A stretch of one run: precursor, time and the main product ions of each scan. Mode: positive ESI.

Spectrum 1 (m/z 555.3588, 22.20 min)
Peak m/z	height
98.094	8
367.237	3
378.280	9
392.292	4
423.281	2
438.299	6
513.339	3
540.335	13
541.339	4
555.356	100

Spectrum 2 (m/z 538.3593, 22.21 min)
Peak m/z	height
117.092	10
119.083	9
130.063	6
257.095	6
467.832	6
488.327	6
521.210	7
523.382	12
536.318	9
538.364	100

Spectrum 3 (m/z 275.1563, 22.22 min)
Peak m/z	height
91.049	3
95.047	3
103.049	3
104.044	3
117.053	9
128.061	12
129.069	7
130.067	7
156.076	3
275.154	100

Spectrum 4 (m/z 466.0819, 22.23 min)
Peak m/z	height
124.047	42
270.023	41
293.034	66
349.029	43
353.044	59
403.147	42
406.058	69
406.317	46
421.118	47
466.075	100

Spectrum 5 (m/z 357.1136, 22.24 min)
Peak m/z	height
121.064	11
123.087	11
125.018	11
219.120	11
259.237	14
278.148	100
327.063	15
338.337	22
340.241	15
355.362	20

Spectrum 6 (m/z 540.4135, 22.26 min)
Peak m/z	height
86.047	19
111.090	18
147.105	19
292.046	44
310.068	25
394.253	18
426.098	29
489.319	19
538.349	100
540.406	65

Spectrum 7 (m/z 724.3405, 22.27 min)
Peak m/z	height
109.041	30
127.037	16
257.103	18
337.135	13
338.090	13
345.153	100
346.166	13
357.120	19
551.375	14
722.425	15

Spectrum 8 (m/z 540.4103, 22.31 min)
Peak m/z	height
115.046	21
117.085	22
118.085	16
319.214	21
331.230	17
380.325	21
426.105	19
523.374	74
524.402	33
538.336	100

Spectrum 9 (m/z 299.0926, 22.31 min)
Peak m/z	height
91.054	18
107.058	15
121.052	13
128.061	18
269.061	18
271.094	40
272.096	20
284.059	21
297.156	18
299.094	100

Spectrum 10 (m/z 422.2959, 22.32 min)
Peak m/z	height
96.080	22
106.086	32
136.057	23
325.273	29
363.067	22
363.253	21
368.307	32
369.390	18
386.341	34
422.294	100

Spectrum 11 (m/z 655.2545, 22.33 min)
Peak m/z	height
290.099	11
305.128	24
306.121	8
320.108	7
321.119	12
322.117	8
335.139	43
336.134	10
351.132	13
655.251	100

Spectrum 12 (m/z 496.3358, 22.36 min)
Peak m/z	height
104.100	25
124.996	5
130.039	100
131.054	5
356.292	6
459.324	5
460.244	5
477.323	7
478.335	6
496.337	88

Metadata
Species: Bacteria (unidentified marine isolate)
Acquired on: micrOTOF-Q II
Sample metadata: extract: ethyl acetate; material: bacterial culture extract; insecticidal activity class: C; method: C18 reverse phase, ESI positive, micrOTOF-Q II; medium: A1 liquid medium
Data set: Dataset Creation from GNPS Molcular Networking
